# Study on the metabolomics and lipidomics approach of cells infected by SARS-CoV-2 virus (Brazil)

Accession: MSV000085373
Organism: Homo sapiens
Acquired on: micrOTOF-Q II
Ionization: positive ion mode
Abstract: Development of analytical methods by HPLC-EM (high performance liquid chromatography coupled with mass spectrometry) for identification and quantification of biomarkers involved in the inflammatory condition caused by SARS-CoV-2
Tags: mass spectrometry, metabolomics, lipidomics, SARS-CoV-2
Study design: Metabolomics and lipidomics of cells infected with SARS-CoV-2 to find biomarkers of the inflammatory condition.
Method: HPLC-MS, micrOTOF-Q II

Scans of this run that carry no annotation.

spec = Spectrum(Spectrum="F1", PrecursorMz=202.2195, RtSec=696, mz_values=[100.1065, 101.1178, 128.1400, 142.1586, 143.1645, 146.1599, 202.2155], intensity_values=[32, 4, 3, 100, 16, 5, 4])

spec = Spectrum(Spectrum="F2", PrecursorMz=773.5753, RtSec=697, mz_values=[97.0554, 119.0790, 184.0756, 281.2352, 324.9828, 336.3286, 339.0443, 355.0655, 360.1929, 371.1226, 385.2689, 386.2735, 390.2628, 390.4716, 391.2473, 399.2141, 429.0699, 493.3221, 572.3604, 580.0737, 633.5071, 634.4960, 635.7098, 648.4392, 678.4756, 683.5539, 711.4581, 713.4279, 715.4520, 716.4812, 718.7661, 728.4928, 730.3773, 739.4017, 743.4698, 773.5867], intensity_values=[3, 4, 9, 5, 6, 4, 6, 13, 3, 4, 24, 8, 6, 4, 3, 3, 4, 4, 7, 3, 4, 3, 3, 5, 4, 3, 4, 6, 5, 6, 3, 3, 4, 5, 6, 100])

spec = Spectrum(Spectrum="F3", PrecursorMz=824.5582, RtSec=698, mz_values=[96.0822, 119.0965, 184.0483, 264.2631, 305.9794, 372.1495, 441.2353, 441.3499, 549.4847, 604.8290, 644.1906, 645.4682, 672.4507, 750.6648, 765.3696, 765.5019, 766.4633, 767.5251, 768.5643, 768.9651, 769.9431, 782.5596, 784.5906, 791.6751, 807.5095, 808.4929, 820.9113, 824.5535], intensity_values=[28, 23, 29, 24, 29, 19, 19, 24, 18, 10, 13, 19, 18, 16, 6, 12, 41, 27, 37, 7, 5, 27, 18, 16, 11, 14, 9, 100])

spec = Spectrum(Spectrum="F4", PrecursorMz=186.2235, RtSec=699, mz_values=[128.1468, 130.1564, 143.8386, 144.0709], intensity_values=[13, 100, 7, 11])

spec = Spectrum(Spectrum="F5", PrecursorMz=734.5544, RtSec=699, mz_values=[98.9807, 104.1047, 125.0022, 184.0687, 715.4697, 716.4969, 717.4844, 718.5027, 731.5942, 732.5576], intensity_values=[5, 4, 16, 12, 3, 8, 26, 9, 10, 100])

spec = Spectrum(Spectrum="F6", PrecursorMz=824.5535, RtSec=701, mz_values=[69.9133, 184.0689, 306.9676, 308.2557, 421.0345, 437.3284, 505.5078, 513.7827, 514.3741, 515.8040, 549.4999, 568.1287, 634.4048, 641.4429, 669.6143, 685.5308, 691.4283, 704.4623, 714.4651, 765.5099, 766.7863, 767.4741, 768.6148, 769.5372, 778.5310, 781.8819, 782.5428, 792.4782, 806.5682, 822.4175, 824.5442], intensity_values=[13, 71, 53, 31, 56, 42, 22, 14, 13, 23, 22, 22, 38, 38, 32, 18, 48, 23, 25, 40, 8, 12, 30, 5, 20, 26, 60, 24, 13, 9, 100])

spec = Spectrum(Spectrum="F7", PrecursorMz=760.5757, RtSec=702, mz_values=[86.0901, 98.9853, 104.1036, 124.9978, 184.0726, 185.0763, 672.4940, 757.5684, 758.5663, 758.8102, 760.5831], intensity_values=[1, 1, 4, 9, 11, 1, 1, 5, 33, 1, 100])

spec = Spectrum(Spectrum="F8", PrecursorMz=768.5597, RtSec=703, mz_values=[91.0474, 95.0868, 97.1016, 101.1341, 104.1023, 105.0644, 121.0956, 124.9964, 184.0683, 269.2163, 310.2839, 342.3011, 464.3694, 524.3206, 525.4442, 599.4754, 625.5161, 625.7659, 626.5258, 627.5341, 628.5411, 629.5245, 630.5761, 640.8110, 674.2594, 674.4896, 766.5336, 768.5654], intensity_values=[3, 2, 3, 3, 8, 4, 3, 8, 11, 2, 3, 4, 6, 2, 4, 3, 45, 4, 28, 72, 33, 13, 2, 2, 3, 2, 19, 100])

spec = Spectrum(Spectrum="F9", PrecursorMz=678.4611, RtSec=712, mz_values=[104.0988, 109.0903, 117.0824, 124.9982, 177.1561, 184.0761, 282.2075, 322.0027, 336.9714, 341.1498, 400.2664, 407.3095, 423.3726, 435.2065, 439.1930, 439.3374, 463.2845, 495.2795, 497.2695, 514.9733, 535.4449, 547.2935, 550.4561, 569.9442, 591.3763, 658.6644, 659.4222, 659.6281, 660.4118, 661.4298, 662.4377, 663.4592, 664.4338, 675.4354, 676.4534, 678.4693], intensity_values=[2, 1, 2, 8, 2, 5, 2, 1, 1, 2, 2, 1, 2, 2, 4, 2, 1, 2, 1, 2, 2, 2, 1, 2, 2, 2, 12, 1, 5, 20, 4, 6, 1, 3, 21, 100])

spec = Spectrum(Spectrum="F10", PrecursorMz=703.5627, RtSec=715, mz_values=[87.1008, 98.9781, 99.0727, 104.0989, 124.9964, 184.0702, 185.0797, 271.2143, 281.2371, 286.2172, 291.2224, 292.2050, 300.0663, 313.3199, 319.1884, 371.0888, 372.0971, 430.0793, 445.1147, 459.2881, 503.3034, 504.3360, 512.3403, 528.3693, 531.4115, 587.4271, 591.3027, 683.5288, 684.5278, 685.5325, 686.5339, 687.4672, 688.4594, 700.5557, 701.5397, 703.5698], intensity_values=[4, 4, 9, 11, 35, 13, 6, 3, 5, 4, 9, 4, 4, 5, 4, 4, 6, 5, 7, 6, 7, 4, 3, 4, 4, 4, 4, 10, 8, 5, 5, 6, 5, 25, 34, 100])

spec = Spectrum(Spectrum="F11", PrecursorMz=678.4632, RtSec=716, mz_values=[95.0868, 104.1148, 115.0769, 124.9986, 169.0466, 184.0798, 289.2069, 291.2263, 327.1075, 341.3157, 357.7613, 361.2810, 367.2979, 383.1306, 439.1980, 457.7308, 481.3004, 495.2648, 497.2695, 541.8391, 584.3835, 586.4251, 607.3621, 622.5766, 626.4907, 632.4504, 635.4102, 648.4222, 659.4268, 660.4291, 661.4391, 662.4232, 663.4489, 664.4505, 676.4507, 678.4698], intensity_values=[2, 2, 2, 13, 2, 4, 2, 2, 3, 2, 2, 2, 2, 4, 6, 2, 2, 6, 2, 2, 2, 2, 3, 2, 3, 5, 4, 2, 8, 7, 30, 10, 16, 9, 29, 100])

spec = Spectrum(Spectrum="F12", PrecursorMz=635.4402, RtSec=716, mz_values=[109.1016, 117.1035, 121.0809, 124.9995, 184.0723, 261.1584, 284.7098, 291.2090, 295.2604, 299.1371, 310.3065, 313.7333, 319.2222, 337.2099, 377.2440, 379.3095, 389.2936, 395.2806, 412.2731, 417.2477, 464.3122, 465.2137, 468.3086, 469.3345, 495.3834, 513.3707, 528.3389, 529.5510, 550.3515, 551.4247, 582.2642, 584.3906, 585.4525, 603.3514, 619.3796, 633.4766], intensity_values=[27, 28, 19, 37, 35, 20, 23, 19, 22, 26, 26, 28, 25, 26, 19, 22, 20, 23, 21, 19, 33, 21, 19, 28, 69, 21, 23, 27, 20, 24, 33, 27, 21, 21, 100, 25])

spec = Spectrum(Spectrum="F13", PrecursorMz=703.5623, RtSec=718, mz_values=[117.0757, 120.0519, 123.1080, 124.9931, 132.0722, 228.2424, 268.2131, 283.0532, 285.1994, 299.0538, 316.1636, 326.9996, 349.2706, 355.0674, 356.0824, 366.3020, 371.1032, 371.2708, 372.0969, 373.0971, 378.7547, 430.0739, 446.1219, 503.3046, 504.3213, 528.3542, 566.3977, 603.3786, 627.4100, 683.5406, 684.5123, 685.5526, 687.4508, 700.5278, 701.5567, 703.5661], intensity_values=[4, 4, 4, 14, 4, 4, 4, 3, 4, 6, 5, 4, 4, 7, 7, 4, 13, 4, 7, 7, 4, 5, 6, 20, 6, 4, 5, 4, 5, 6, 5, 19, 9, 18, 25, 100])

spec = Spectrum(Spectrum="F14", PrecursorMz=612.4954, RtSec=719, mz_values=[89.0196, 107.0808, 119.0856, 123.1245, 137.1698, 275.0141, 280.2326, 285.0127, 297.2385, 299.0507, 300.0700, 313.3011, 314.1755, 315.1350, 327.2000, 355.0684, 356.0748, 357.0607, 371.2282, 372.2305, 372.3139, 391.3440, 392.3738, 402.9448, 403.3650, 415.0387, 415.2448, 416.2549, 462.1911, 595.4751, 596.4845, 597.4486, 598.2114, 610.1575, 610.2509, 610.5710], intensity_values=[11, 14, 21, 13, 12, 11, 13, 11, 15, 13, 10, 20, 11, 17, 18, 45, 47, 32, 15, 11, 15, 23, 13, 13, 11, 18, 100, 23, 11, 94, 16, 16, 13, 12, 13, 12])

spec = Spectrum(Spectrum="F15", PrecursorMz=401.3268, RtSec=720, mz_values=[94.1307, 95.0799, 97.0663, 97.9882, 107.0776, 111.1072, 142.1597, 204.1204, 259.1989, 264.1201, 270.1572, 275.7924, 276.9455, 277.2186, 278.9785, 279.2327, 281.0474, 281.2452, 281.8821, 295.2301, 296.2300, 297.1653, 327.2022, 342.2520, 346.2051, 347.1916, 347.2979, 351.2075, 365.0329, 365.2919, 365.4409, 365.8078, 366.3142, 383.3555, 399.3109, 401.3298], intensity_values=[8, 52, 15, 4, 24, 20, 51, 13, 8, 16, 16, 7, 4, 31, 7, 7, 8, 12, 4, 100, 14, 16, 10, 19, 6, 14, 16, 8, 11, 19, 8, 8, 9, 11, 35, 16])

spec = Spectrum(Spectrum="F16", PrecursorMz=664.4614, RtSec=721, mz_values=[104.1111, 124.9948, 256.1259, 261.7106, 284.7109, 285.2051, 301.1140, 314.2338, 315.1241, 319.2896, 332.2374, 377.2504, 395.2551, 410.2803, 412.2950, 435.3022, 439.2161, 453.2953, 470.3097, 475.2897, 483.3473, 493.3496, 494.3246, 528.3844, 569.3503, 586.4012, 588.2049, 622.2121, 631.2397, 644.4721, 646.6508, 646.8463, 647.3965, 647.6306, 649.4181, 662.4309], intensity_values=[21, 23, 22, 22, 79, 20, 27, 22, 20, 20, 20, 26, 21, 35, 56, 62, 34, 52, 29, 29, 27, 25, 37, 22, 33, 32, 21, 32, 32, 26, 35, 22, 47, 46, 31, 100])

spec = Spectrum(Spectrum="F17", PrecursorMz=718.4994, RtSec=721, mz_values=[101.0630, 119.0764, 124.9948, 135.1140, 184.0893, 275.2190, 283.0713, 330.3847, 339.2886, 341.2844, 357.2509, 359.2372, 430.3093, 443.2986, 495.3277, 496.3580, 500.3900, 503.3042, 546.1707, 575.4975, 575.6563, 577.5074, 578.5171, 595.3314, 605.4309, 619.3920, 620.4173, 659.3932, 675.4314, 683.1657, 700.4637, 701.4822, 703.4576, 715.5110, 716.4908, 718.5088], intensity_values=[3, 4, 31, 5, 4, 3, 4, 5, 5, 3, 5, 4, 4, 3, 5, 4, 3, 8, 3, 6, 4, 8, 4, 5, 4, 7, 5, 3, 4, 4, 5, 12, 5, 5, 37, 100])

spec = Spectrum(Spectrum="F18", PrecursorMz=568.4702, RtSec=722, mz_values=[105.0644, 113.1263, 125.0067, 125.0571, 177.1108, 283.2887, 296.1103, 298.1060, 309.1925, 309.3099, 313.3068, 327.2036, 328.2004, 357.3396, 359.1259, 371.2237, 371.8572, 371.9745, 372.2440, 375.2992, 402.3541, 408.3465, 419.3715, 425.3284, 457.2846, 499.5028, 507.4027, 522.3610, 533.4423, 548.4614, 551.4597, 552.4604, 553.4781, 554.1437, 565.3098, 566.6092], intensity_values=[11, 8, 9, 13, 13, 8, 9, 12, 8, 9, 11, 35, 14, 20, 4, 100, 6, 5, 21, 7, 9, 7, 6, 18, 10, 7, 6, 10, 8, 8, 62, 23, 6, 5, 5, 14])

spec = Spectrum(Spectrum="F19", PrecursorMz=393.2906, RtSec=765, mz_values=[121.0287, 253.7290, 282.2007, 316.7970, 382.3346, 393.2921], intensity_values=[12, 4, 10, 2, 7, 100])

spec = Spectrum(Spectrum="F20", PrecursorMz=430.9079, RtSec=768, mz_values=[158.9665, 276.8976, 294.9434, 295.9481], intensity_values=[100, 5, 9, 11])

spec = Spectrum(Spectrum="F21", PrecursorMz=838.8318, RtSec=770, mz_values=[294.9398, 362.9237, 363.9099, 430.9099, 431.0582, 431.6999, 431.9142, 433.9270, 532.3973, 702.8615, 754.0266], intensity_values=[16, 4, 4, 100, 9, 4, 24, 4, 4, 4, 4])

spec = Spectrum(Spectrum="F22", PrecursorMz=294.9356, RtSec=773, mz_values=[122.2537, 158.9622, 159.9575, 279.8780], intensity_values=[18, 100, 39, 23])

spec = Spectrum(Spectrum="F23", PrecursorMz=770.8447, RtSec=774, mz_values=[294.9330, 362.9270, 363.9279, 430.9106], intensity_values=[4, 100, 13, 18])

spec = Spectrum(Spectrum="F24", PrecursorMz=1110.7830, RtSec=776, mz_values=[158.9668, 294.9307, 430.9126, 431.9134, 566.8915, 702.8592, 703.8718, 838.8385, 839.8273, 974.8179, 975.8106], intensity_values=[11, 4, 100, 5, 24, 24, 3, 47, 8, 5, 3])

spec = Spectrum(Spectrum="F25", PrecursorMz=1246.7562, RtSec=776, mz_values=[158.9652, 294.9356, 430.9134, 431.9146, 566.8842, 702.8643, 703.8646, 838.8310, 974.8113, 975.8314, 1110.7894, 1111.7850, 1246.7695], intensity_values=[13, 7, 100, 12, 11, 32, 6, 22, 39, 7, 9, 3, 4])

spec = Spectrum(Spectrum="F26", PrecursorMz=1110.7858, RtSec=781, mz_values=[158.9661, 294.9341, 430.9146, 431.9075, 566.8912, 702.8650, 703.8658, 838.8353, 839.8341, 974.7985], intensity_values=[12, 3, 100, 7, 28, 17, 4, 48, 6, 8])

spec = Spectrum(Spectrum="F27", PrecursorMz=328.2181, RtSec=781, mz_values=[98.0930, 116.0597, 143.0836, 296.0638, 328.2201], intensity_values=[18, 6, 6, 6, 100])

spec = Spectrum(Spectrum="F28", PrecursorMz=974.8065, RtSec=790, mz_values=[158.9612, 430.9129, 431.9196, 432.9260, 566.8823, 567.8976, 702.8607, 703.8524, 838.8160], intensity_values=[4, 100, 30, 6, 7, 3, 13, 3, 4])

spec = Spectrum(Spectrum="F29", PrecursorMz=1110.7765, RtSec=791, mz_values=[158.9601, 294.9362, 430.9122, 431.9148, 566.8854, 702.8651, 703.8631, 838.8385, 839.8338, 974.7989], intensity_values=[10, 5, 100, 6, 33, 27, 4, 40, 6, 6])

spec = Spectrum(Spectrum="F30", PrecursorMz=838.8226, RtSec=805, mz_values=[158.9614, 430.9137, 431.9199, 432.9283, 566.8987], intensity_values=[4, 100, 24, 10, 6])

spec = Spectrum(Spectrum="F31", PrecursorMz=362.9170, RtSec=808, mz_values=[99.1006, 158.9632, 302.8429], intensity_values=[65, 100, 18])

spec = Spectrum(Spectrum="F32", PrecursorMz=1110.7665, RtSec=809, mz_values=[158.9667, 294.9373, 430.9107, 431.9159, 566.8850, 702.8595, 838.8336, 839.8262, 974.8299], intensity_values=[9, 6, 100, 7, 36, 22, 43, 9, 4])

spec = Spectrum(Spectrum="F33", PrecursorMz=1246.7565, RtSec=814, mz_values=[158.9654, 294.9294, 430.9128, 431.9168, 566.8890, 702.8608, 703.8653, 838.8359, 839.8298, 974.8152, 975.7985, 1110.7791], intensity_values=[9, 6, 100, 5, 4, 28, 5, 19, 4, 41, 7, 10])

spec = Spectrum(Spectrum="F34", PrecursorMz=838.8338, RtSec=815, mz_values=[430.9113, 431.9119, 432.9172, 566.9094], intensity_values=[100, 31, 11, 3])

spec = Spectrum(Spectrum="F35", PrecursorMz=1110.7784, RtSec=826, mz_values=[158.9644, 294.9336, 430.9128, 431.9184, 566.8885, 702.8607, 703.8596, 838.8367, 839.8329, 974.8115], intensity_values=[16, 8, 100, 6, 27, 24, 3, 45, 6, 5])

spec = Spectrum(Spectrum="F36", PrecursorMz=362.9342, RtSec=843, mz_values=[158.9615, 343.2337, 344.2029], intensity_values=[100, 83, 89])

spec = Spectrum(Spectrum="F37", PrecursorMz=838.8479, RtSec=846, mz_values=[294.9377, 430.9111, 431.9173, 432.9184, 567.8748], intensity_values=[4, 100, 39, 10, 4])

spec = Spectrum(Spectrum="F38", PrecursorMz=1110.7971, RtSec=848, mz_values=[158.9627, 430.9131, 431.9156, 566.8884, 702.8618, 838.8358, 839.8383, 974.8027], intensity_values=[9, 100, 6, 43, 25, 48, 6, 7])

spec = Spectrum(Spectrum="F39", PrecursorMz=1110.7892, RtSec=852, mz_values=[158.9638, 294.9445, 430.9121, 431.9177, 566.8887, 702.8662, 703.8668, 838.8387, 839.8360, 974.8204], intensity_values=[13, 4, 100, 7, 40, 24, 4, 51, 7, 5])

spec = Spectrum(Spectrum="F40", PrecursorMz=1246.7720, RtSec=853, mz_values=[158.9617, 294.9373, 430.9121, 431.9256, 566.8918, 702.8641, 703.8625, 838.8414, 974.8147, 975.8120, 1110.7750, 1246.7594], intensity_values=[12, 5, 100, 4, 6, 38, 5, 28, 53, 7, 8, 5])
